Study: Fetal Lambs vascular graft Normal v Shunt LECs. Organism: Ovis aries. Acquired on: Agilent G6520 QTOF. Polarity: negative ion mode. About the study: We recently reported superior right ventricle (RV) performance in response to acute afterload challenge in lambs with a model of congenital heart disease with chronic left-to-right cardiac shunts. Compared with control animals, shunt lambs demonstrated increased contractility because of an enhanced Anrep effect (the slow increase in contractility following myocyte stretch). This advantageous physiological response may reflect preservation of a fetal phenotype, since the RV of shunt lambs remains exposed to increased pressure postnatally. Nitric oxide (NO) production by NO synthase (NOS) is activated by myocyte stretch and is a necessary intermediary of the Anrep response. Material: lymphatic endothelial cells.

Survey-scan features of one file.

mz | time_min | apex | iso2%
151.056 | 2.68 | 2.5e5 | 1
982.992 | 2.68 | 8.7e4 | 4
966.998 | 2.68 | 8.1e4 | -
955.972 | 2.68 | 7.8e4 | 34
121.044 | 2.68 | 3.5e4 | -
279.233 | 2.68 | 1.4e4 | -
137.039 | 2.68 | 1.4e4 | -
1072.058 | 2.68 | 9.2e3 | 7
179.050 | 2.68 | 8.6e3 | -
291.199 | 2.68 | 5.3e3 | -
293.067 | 2.68 | 4.8e3 | -
201.112 | 2.68 | 4.6e3 | -
282.252 | 2.68 | 4.4e3 | -
120.038 | 2.68 | 4.2e3 | -
319.230 | 2.68 | 4.1e3 | -
276.947 | 2.68 | 3.6e3 | -
1016.988 | 2.68 | 3.5e3 | -
882.997 | 2.68 | 3.4e3 | -
279.050 | 2.68 | 2.8e3 | -
293.189 | 2.68 | 2.4e3 | -
385.110 | 2.68 | 2.4e3 | -
867.004 | 2.68 | 2.2e3 | -
297.242 | 2.68 | 2.1e3 | -
727.993 | 2.68 | 2.1e3 | -
978.978 | 2.68 | 2.0e3 | -
1008.027 | 2.68 | 1.9e3 | 42
129.091 | 2.68 | 1.9e3 | -
994.031 | 2.68 | 1.9e3 | -
325.185 | 2.70 | 5.3e3 | -
116.928 | 2.70 | 4.8e3 | -
227.201 | 2.70 | 2.2e3 | -
233.155 | 2.73 | 1.0e5 | -
235.180 | 2.73 | 8.5e3 | -
302.988 | 2.80 | 2.8e3 | -
235.015 | 2.87 | 3.2e3 | -
254.901 | 2.92 | 2.1e3 | -
375.130 | 2.98 | 2.8e3 | -
179.014 | 3.08 | 3.5e3 | -
247.046 | 3.08 | 2.7e3 | -
325.183 | 3.08 | 1.9e3 | -
421.226 | 3.35 | 1.5e4 | -
193.030 | 3.40 | 2.3e3 | -
293.180 | 3.50 | 4.1e3 | -
250.145 | 3.58 | 6.2e3 | -
245.043 | 3.60 | 9.2e3 | -
339.201 | 3.60 | 2.2e3 | -
265.148 | 3.62 | 4.5e3 | -
427.126 | 3.63 | 3.6e3 | -
209.067 | 3.63 | 2.2e3 | -
410.852 | 3.63 | 2.0e3 | -
253.083 | 3.65 | 7.5e3 | -
235.009 | 3.67 | 4.7e3 | -
367.356 | 3.67 | 2.0e3 | -
325.184 | 3.68 | 5.5e3 | -
247.044 | 3.73 | 3.6e3 | -
311.169 | 3.80 | 4.6e3 | -
339.326 | 3.80 | 2.9e3 | -
134.047 | 3.82 | 2.5e3 | -
248.974 | 3.83 | 2.5e4 | -
239.067 | 3.85 | 2.0e3 | -
1030.012 | 3.87 | 2.3e3 | -
297.153 | 3.87 | 1.9e3 | -
311.295 | 3.95 | 8.4e3 | -
235.012 | 3.97 | 3.9e3 | -
312.299 | 4.00 | 2.3e3 | -
282.254 | 4.02 | 2.4e3 | -
265.149 | 4.03 | 1.9e3 | -
297.275 | 4.10 | 2.4e3 | -
284.268 | 4.13 | 8.0e4 | -
241.073 | 4.15 | 2.9e4 | -
379.251 | 4.17 | 4.6e3 | -
285.095 | 4.17 | 2.0e3 | -
283.265 | 4.18 | 4.3e5 | -
270.252 | 4.20 | 2.1e3 | -
263.041 | 4.22 | 2.7e3 | -
251.095 | 4.23 | 6.2e3 | -
187.098 | 4.23 | 1.8e3 | -
351.228 | 4.25 | 2.7e3 | -
171.102 | 4.30 | 3.0e3 | -
269.248 | 4.33 | 1.0e4 | -
209.066 | 4.38 | 2.0e3 | -
255.233 | 4.40 | 2.7e5 | 2
193.030 | 4.45 | 2.0e3 | -
351.222 | 4.52 | 3.4e3 | -
192.993 | 4.52 | 3.1e3 | -
325.188 | 4.52 | 1.8e3 | -
241.217 | 4.53 | 7.2e3 | -
297.244 | 4.63 | 2.5e3 | -
227.202 | 4.78 | 2.1e4 | -
228.205 | 4.85 | 4.2e3 | -
313.217 | 4.88 | 2.5e4 | 6
303.232 | 4.98 | 1.6e4 | -
176.045 | 5.02 | 2.3e3 | -
304.235 | 5.03 | 3.8e3 | -
213.185 | 5.07 | 2.4e3 | -
301.216 | 5.08 | 1.0e4 | -
235.008 | 5.10 | 5.3e3 | -
300.204 | 5.12 | 7.1e3 | -
199.170 | 5.13 | 6.1e3 | -
299.201 | 5.17 | 3.2e4 | -
311.196 | 5.17 | 2.1e3 | -
233.045 | 5.23 | 1.8e3 | -
284.267 | 5.25 | 1.9e3 | -
248.974 | 5.27 | 2.5e4 | -
297.184 | 5.27 | 1.9e3 | -
285.185 | 5.45 | 2.1e3 | -
325.185 | 5.48 | 1.8e3 | -
193.031 | 5.53 | 1.9e3 | -
232.925 | 5.62 | 1.9e3 | -
135.971 | 5.68 | 2.1e3 | -
192.994 | 5.70 | 3.3e3 | -
263.038 | 5.77 | 2.4e3 | -
122.968 | 6.08 | 1.9e3 | -
202.992 | 6.27 | 2.2e3 | -
192.993 | 6.28 | 3.1e3 | -
235.010 | 6.32 | 4.6e3 | -
176.045 | 6.37 | 2.1e3 | -
254.901 | 6.38 | 1.9e3 | -
235.008 | 6.43 | 5.1e3 | -
233.045 | 6.43 | 2.0e3 | -
232.925 | 6.50 | 2.2e3 | -
171.138 | 6.60 | 3.7e3 | -
193.031 | 6.78 | 2.3e3 | -
282.252 | 6.85 | 2.4e3 | -
187.007 | 6.88 | 1.9e3 | -
325.184 | 6.97 | 2.1e3 | -
311.168 | 6.97 | 2.0e3 | -
207.068 | 6.98 | 8.3e3 | -
233.045 | 7.03 | 2.0e3 | -
302.989 | 7.08 | 2.9e3 | -
187.008 | 7.08 | 1.8e3 | -
254.900 | 7.12 | 2.1e3 | -
291.199 | 7.12 | 1.9e3 | -
207.009 | 7.13 | 7.9e3 | -
235.011 | 7.13 | 4.3e3 | -
227.201 | 7.15 | 2.3e3 | -
143.107 | 7.20 | 6.5e3 | -
265.148 | 7.22 | 2.2e3 | -
194.885 | 7.23 | 2.0e3 | -
244.966 | 7.25 | 3.9e3 | -
175.043 | 7.30 | 1.6e4 | -
997.013 | 7.33 | 1.9e3 | -
116.962 | 7.40 | 2.5e3 | -
176.045 | 7.47 | 2.9e3 | -
129.092 | 7.53 | 2.9e3 | -
958.972 | 7.57 | 2.0e3 | -
221.023 | 7.62 | 9.5e3 | -
263.036 | 7.62 | 3.1e3 | -
179.014 | 7.68 | 3.6e3 | -
325.184 | 7.70 | 1.9e3 | -
115.076 | 7.72 | 5.0e3 | -
242.176 | 7.83 | 2.3e4 | -
254.901 | 7.97 | 1.8e3 | -
235.006 | 8.05 | 5.1e3 | -
228.160 | 8.08 | 2.7e3 | -
300.993 | 8.18 | 2.6e3 | -
193.033 | 8.22 | 2.0e3 | -
121.030 | 8.27 | 7.0e3 | -
193.029 | 8.30 | 2.1e3 | -
202.987 | 8.45 | 1.8e3 | -
193.000 | 8.52 | 3.7e3 | -
300.991 | 8.55 | 3.1e3 | -
235.007 | 8.80 | 6.4e3 | -
192.993 | 8.80 | 3.4e3 | -
221.018 | 9.03 | 8.0e3 | -
179.011 | 9.13 | 3.1e3 | -
178.975 | 9.20 | 2.2e3 | -
192.997 | 9.40 | 4.6e3 | -
221.007 | 9.83 | 6.7e3 | -
178.977 | 9.95 | 2.2e3 | -
179.012 | 10.07 | 2.3e3 | -
207.005 | 10.20 | 5.0e3 | -
437.086 | 10.25 | 5.2e3 | -
207.001 | 10.32 | 4.3e3 | -
179.012 | 10.32 | 2.1e3 | -
202.990 | 10.40 | 1.9e3 | -
221.006 | 10.47 | 7.3e3 | -
206.998 | 10.63 | 4.5e3 | -
192.996 | 10.75 | 3.9e3 | -
221.002 | 10.77 | 7.2e3 | -
179.011 | 10.85 | 2.0e3 | -
206.994 | 10.90 | 3.8e3 | -
221.019 | 10.95 | 5.7e3 | -
116.962 | 11.03 | 3.4e3 | -
220.988 | 11.07 | 7.4e3 | -
162.969 | 11.18 | 2.4e3 | -
178.978 | 11.27 | 2.9e3 | -
207.003 | 11.32 | 4.0e3 | -
188.939 | 11.33 | 1.9e4 | -
294.903 | 11.33 | 8.8e3 | -
221.019 | 11.33 | 6.2e3 | -
228.932 | 11.33 | 5.7e3 | -
400.864 | 11.33 | 4.1e3 | -
176.985 | 11.35 | 3.5e3 | -
334.895 | 11.42 | 4.7e3 | -
171.136 | 11.43 | 2.0e3 | -
127.001 | 11.47 | 3.4e3 | -
244.965 | 11.47 | 1.9e3 | -
141.016 | 11.57 | 1.2e4 | -
221.000 | 11.70 | 6.4e3 | -
866.005 | 11.75 | 4.1e3 | -
162.970 | 11.83 | 2.2e3 | -
192.997 | 11.97 | 2.8e3 | -
122.967 | 12.02 | 7.3e3 | -
162.973 | 12.03 | 1.9e3 | -
966.001 | 12.05 | 1.4e5 | -
176.988 | 12.22 | 2.4e3 | -
206.972 | 12.42 | 5.2e3 | -
179.010 | 12.43 | 1.9e3 | -
220.989 | 12.67 | 7.5e3 | -
176.983 | 12.83 | 2.0e3 | -
221.019 | 12.88 | 5.7e3 | -
179.010 | 12.90 | 2.0e3 | -
207.004 | 12.97 | 3.9e3 | -
201.025 | 12.98 | 2.6e3 | -
206.972 | 13.17 | 3.6e3 | -
120.038 | 13.20 | 2.1e3 | -
206.997 | 13.33 | 3.7e3 | -
232.925 | 13.40 | 1.9e3 | -
244.965 | 13.43 | 2.1e3 | -
1030.012 | 13.57 | 3.2e3 | -
605.997 | 13.58 | 1.9e3 | -
540.053 | 13.60 | 1.5e5 | 4
662.100 | 13.60 | 8.3e4 | 6
562.034 | 13.60 | 2.8e4 | 6
705.991 | 13.60 | 1.0e4 | -
684.080 | 13.60 | 1.0e4 | 13
207.000 | 13.60 | 4.1e3 | -
993.656 | 13.60 | 2.4e3 | -
724.073 | 13.62 | 2.6e3 | -
584.012 | 13.62 | 2.1e3 | -
805.985 | 13.63 | 4.2e4 | -
578.009 | 13.63 | 3.5e3 | 15
235.005 | 13.65 | 5.6e3 | -
408.009 | 13.65 | 1.8e3 | -
221.003 | 13.68 | 7.0e3 | -
263.035 | 13.70 | 2.4e3 | -
806.988 | 13.82 | 7.4e3 | -
154.947 | 13.82 | 5.2e3 | -
980.018 | 13.83 | 5.7e5 | 4
880.021 | 13.83 | 8.2e3 | -
207.005 | 13.83 | 4.5e3 | -
996.012 | 13.83 | 3.1e3 | -
136.872 | 13.83 | 2.1e3 | -
248.972 | 13.95 | 6.8e3 | -
122.968 | 13.95 | 2.7e3 | -
684.079 | 13.95 | 2.3e3 | -
242.965 | 14.02 | 2.4e3 | -
244.966 | 14.02 | 2.0e3 | -
179.013 | 14.05 | 1.8e3 | -
966.000 | 14.07 | 7.6e4 | -
221.009 | 14.07 | 6.2e3 | -
217.003 | 14.15 | 3.3e3 | -
263.033 | 14.15 | 2.2e3 | -
968.002 | 14.17 | 3.8e3 | -
866.005 | 14.18 | 2.6e3 | -
983.995 | 14.20 | 3.1e3 | -
283.263 | 14.25 | 3.8e3 | -
255.233 | 14.28 | 6.1e3 | -
178.976 | 14.32 | 1.9e3 | -
207.067 | 14.35 | 3.1e3 | -
249.012 | 14.40 | 3.4e3 | -
201.026 | 14.42 | 2.1e3 | -
263.035 | 14.47 | 2.4e3 | -
242.968 | 14.60 | 2.6e3 | -
179.011 | 14.68 | 2.0e3 | -
201.025 | 14.73 | 2.4e3 | -
221.013 | 14.85 | 6.6e3 | -
192.995 | 14.85 | 4.0e3 | -
179.013 | 14.86 | 1.8e3 | -
194.903 | 14.96 | 2.4e3 | -
179.012 | 15.08 | 2.1e3 | -
235.005 | 15.15 | 6.2e3 | -
221.018 | 15.21 | 6.8e3 | -
194.905 | 15.31 | 3.9e3 | -
154.947 | 15.33 | 8.4e3 | -
221.020 | 15.33 | 7.1e3 | -
136.937 | 15.36 | 2.7e3 | -
279.232 | 15.40 | 3.5e3 | -
194.907 | 15.41 | 3.7e3 | -
165.015 | 15.43 | 2.3e3 | -
232.924 | 15.50 | 4.9e3 | -
172.958 | 15.53 | 1.0e4 | -
194.906 | 15.68 | 3.4e3 | -
996.010 | 15.68 | 2.4e3 | -
157.123 | 15.70 | 2.8e3 | -
292.891 | 15.73 | 2.3e3 | -
192.994 | 15.76 | 3.8e3 | -
173.007 | 15.78 | 4.2e3 | -
187.096 | 15.85 | 2.0e3 | -
73.030 | 15.91 | 3.3e3 | -
117.019 | 15.93 | 2.4e4 | -
139.001 | 15.93 | 4.3e3 | -
289.018 | 15.95 | 1.8e3 | -
133.014 | 15.96 | 9.3e4 | 2
115.004 | 15.96 | 2.6e4 | -
275.021 | 15.96 | 1.1e4 | -
71.014 | 15.96 | 5.2e3 | -
154.994 | 15.96 | 3.5e3 | -
274.025 | 15.96 | 2.9e3 | -
308.993 | 15.98 | 2.5e3 | -
542.068 | 16.01 | 1.7e4 | 5
564.049 | 16.03 | 2.1e3 | -
314.964 | 16.05 | 4.2e3 | -
712.137 | 16.05 | 4.0e3 | -
236.990 | 16.06 | 5.5e3 | -
696.141 | 16.08 | 2.6e3 | -
138.981 | 16.10 | 6.8e3 | -
173.009 | 16.10 | 3.9e3 | -
182.998 | 16.10 | 2.3e3 | -
229.012 | 16.11 | 4.6e4 | -
270.967 | 16.11 | 1.8e3 | -
459.030 | 16.13 | 1.1e4 | -
78.960 | 16.13 | 2.9e3 | -
365.004 | 16.13 | 2.6e3 | -
384.969 | 16.13 | 2.4e3 | -
270.963 | 16.13 | 2.1e3 | -
306.992 | 16.13 | 2.0e3 | -
171.006 | 16.15 | 7.2e4 | -
401.025 | 16.15 | 2.1e4 | -
806.120 | 16.15 | 1.2e4 | 10
192.992 | 16.15 | 7.2e3 | -
978.144 | 16.15 | 2.9e3 | -
423.003 | 16.15 | 2.6e3 | -
424.968 | 16.15 | 2.1e3 | -
212.962 | 16.15 | 2.0e3 | -
343.019 | 16.16 | 1.2e4 | -
388.965 | 16.16 | 2.5e3 | -
391.571 | 16.18 | 1.1e4 | -
489.040 | 16.18 | 5.8e3 | -
495.059 | 16.18 | 3.6e3 | -
255.088 | 16.18 | 2.8e3 | -
528.052 | 16.18 | 2.6e3 | -
310.991 | 16.18 | 2.0e3 | -
453.014 | 16.18 | 1.9e3 | -
784.149 | 16.20 | 1.5e5 | 8
431.034 | 16.20 | 8.9e3 | -
249.016 | 16.20 | 6.3e3 | -
437.054 | 16.20 | 5.9e3 | -
207.012 | 16.21 | 1.1e4 | -
326.978 | 16.21 | 8.4e3 | -
461.042 | 16.23 | 4.1e3 | -
1066.160 | 16.23 | 1.8e3 | 25
265.042 | 16.25 | 4.5e4 | -
96.969 | 16.25 | 1.3e4 | -
519.050 | 16.25 | 8.4e3 | -
782.132 | 16.25 | 2.4e3 | -
525.071 | 16.26 | 7.6e3 | -
555.081 | 16.26 | 5.7e3 | -
698.121 | 16.26 | 3.6e3 | 9
531.092 | 16.26 | 2.5e3 | -
455.097 | 16.26 | 2.1e3 | -
259.022 | 16.28 | 7.7e4 | 2
549.060 | 16.28 | 1.1e4 | -
207.064 | 16.28 | 3.2e3 | -
264.037 | 16.28 | 2.9e3 | -
571.041 | 16.28 | 1.9e3 | -
289.032 | 16.30 | 7.6e4 | 3
356.989 | 16.30 | 1.6e4 | 9
363.009 | 16.30 | 9.6e3 | -
579.071 | 16.31 | 4.2e3 | -
199.000 | 16.31 | 3.5e3 | -
378.971 | 16.31 | 2.5e3 | -
386.999 | 16.33 | 1.5e4 | -
174.939 | 16.33 | 2.8e3 | -
408.981 | 16.33 | 2.4e3 | -
118.942 | 16.35 | 3.8e3 | -
252.912 | 16.38 | 4.0e3 | -
288.950 | 16.41 | 2.3e3 | -
424.031 | 16.58 | 2.7e3 | -
715.099 | 16.60 | 4.0e3 | 18
346.055 | 16.61 | 2.0e5 | 2
693.118 | 16.61 | 1.4e4 | 7
134.047 | 16.61 | 3.0e3 | -
384.008 | 16.61 | 2.0e3 | -
211.001 | 16.61 | 1.9e3 | -
368.036 | 16.63 | 1.4e4 | -
512.081 | 16.63 | 2.6e3 | -
121.029 | 16.65 | 1.5e5 | -
165.019 | 16.65 | 1.2e5 | 1
77.040 | 16.65 | 1.1e4 | -
534.062 | 16.65 | 2.4e3 | -
187.001 | 16.68 | 3.0e3 | -
283.263 | 16.86 | 3.6e3 | -
179.010 | 16.86 | 2.2e3 | -
207.066 | 16.91 | 3.0e3 | -
174.951 | 17.10 | 2.5e3 | -
179.013 | 17.11 | 2.5e3 | -
136.938 | 17.15 | 2.1e3 | -
134.036 | 17.26 | 2.7e3 | -
244.966 | 17.26 | 2.0e3 | -
191.016 | 17.26 | 1.9e3 | -
378.989 | 17.28 | 5.5e3 | -
197.039 | 17.30 | 6.6e4 | -
219.011 | 17.30 | 5.0e3 | -
174.017 | 17.30 | 2.7e3 | -
196.036 | 17.30 | 2.3e3 | -
116.025 | 17.31 | 1.1e4 | -
301.012 | 17.31 | 5.8e3 | -
192.998 | 17.35 | 3.1e3 | -
